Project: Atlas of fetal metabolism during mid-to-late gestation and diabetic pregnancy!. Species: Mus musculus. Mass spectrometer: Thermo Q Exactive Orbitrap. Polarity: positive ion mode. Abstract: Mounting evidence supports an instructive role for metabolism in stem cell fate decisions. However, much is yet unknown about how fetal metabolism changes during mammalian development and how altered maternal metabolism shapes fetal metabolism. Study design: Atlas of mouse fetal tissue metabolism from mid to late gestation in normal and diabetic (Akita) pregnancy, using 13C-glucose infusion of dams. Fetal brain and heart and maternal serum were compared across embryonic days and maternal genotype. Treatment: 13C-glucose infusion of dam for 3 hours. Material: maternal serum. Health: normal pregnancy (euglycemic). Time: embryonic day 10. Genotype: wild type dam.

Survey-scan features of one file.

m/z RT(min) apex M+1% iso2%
144.880 16.80 3.5e5 - -
634.740 16.80 3.3e5 - -
308.881 16.80 3.1e5 - -
880.679 16.80 3.0e5 - -
160.925 16.80 2.9e5 - -
492.819 16.80 2.7e5 - -
444.769 16.80 2.7e5 - -
514.801 16.80 2.1e5 - -
392.862 16.80 1.8e5 - -
124.943 16.80 1.3e5 - -
160.894 16.84 3.5e5 - -
408.837 16.84 3.3e5 - -
300.849 16.84 3.2e5 - -
650.715 16.84 3.2e5 - -
750.670 16.84 3.1e5 - -
530.775 16.84 2.9e5 - -
692.731 16.84 2.8e5 - -
504.733 16.84 2.7e5 - -
610.750 16.84 2.3e5 - -
578.752 16.84 2.0e5 - -
526.718 16.84 1.9e5 - -
678.707 16.84 1.9e5 - -
160.892 16.84 1.5e5 - -
688.673 16.84 1.2e5 - -
78.948 16.84 9.3e4 - -
340.803 16.90 3.4e5 - -
928.600 16.90 3.3e5 - -
666.689 16.90 2.9e5 - -
766.644 16.90 2.9e5 - -
222.901 16.90 2.8e5 - -
164.897 16.90 2.6e5 - -
726.681 16.90 2.4e5 - -
866.599 16.90 2.4e5 - -
930.600 16.90 2.2e5 - -
520.707 16.90 2.2e5 - -
792.688 16.90 2.1e5 - -
830.643 16.90 2.1e5 - -
220.863 16.90 1.8e5 - -
594.726 16.90 1.8e5 - -
422.748 16.90 1.5e5 - -
484.749 16.90 1.5e5 - -
684.660 16.90 1.5e5 - -
584.737 16.90 1.4e5 - -
264.853 16.90 1.4e5 - -
564.723 16.90 1.4e5 - -
908.617 16.90 1.2e5 - -
160.955 16.94 3.6e5 - -
626.724 16.94 3.2e5 - -
944.575 16.94 3.2e5 - -
782.617 16.94 2.9e5 - -
682.663 16.94 2.8e5 - -
808.661 16.94 2.8e5 - -
846.617 16.94 2.8e5 - -
946.573 16.94 2.5e5 - -
684.692 16.94 2.5e5 - -
633.715 16.94 2.3e5 - -
634.715 16.94 2.3e5 - -
882.573 16.94 2.2e5 - -
302.808 16.94 2.2e5 - -
683.693 16.94 2.1e5 - -
584.704 16.94 2.0e5 - -
906.620 16.94 2.0e5 - -
703.670 16.94 1.8e5 - -
784.616 16.94 1.7e5 - -
653.693 16.94 1.7e5 - -
733.669 16.94 1.5e5 - -
464.764 16.94 1.5e5 - -
553.737 16.94 1.4e5 - -
884.571 16.94 1.4e5 - -
364.809 16.94 1.4e5 - -
526.766 16.94 1.3e5 - -
529.724 16.94 9.9e4 - -
598.680 16.99 3.4e5 - -
436.724 16.99 3.3e5 - -
692.680 16.99 3.3e5 44 43
960.549 16.99 2.9e5 - -
922.594 16.99 2.7e5 - -
611.702 16.99 2.7e5 - -
610.702 16.99 2.4e5 - -
691.680 16.99 2.2e5 - -
591.725 16.99 2.1e5 - -
700.634 16.99 2.1e5 - -
664.678 16.99 2.0e5 - -
826.636 16.99 1.8e5 - -
600.679 16.99 1.8e5 - -
792.635 16.99 1.7e5 - -
500.723 16.99 1.6e5 - -
536.680 16.99 1.6e5 - -
791.635 16.99 1.6e5 - -
764.634 16.99 1.6e5 - -
81.988 16.99 1.5e5 - -
800.623 16.99 1.4e5 - -
438.722 16.99 1.4e5 - -
178.936 16.99 1.3e5 - -
811.614 16.99 1.3e5 - -
864.590 16.99 1.2e5 - -
636.635 16.99 1.2e5 - -
629.678 16.99 1.0e5 - -
492.689 16.99 9.9e4 - -
276.782 16.99 7.7e4 - -
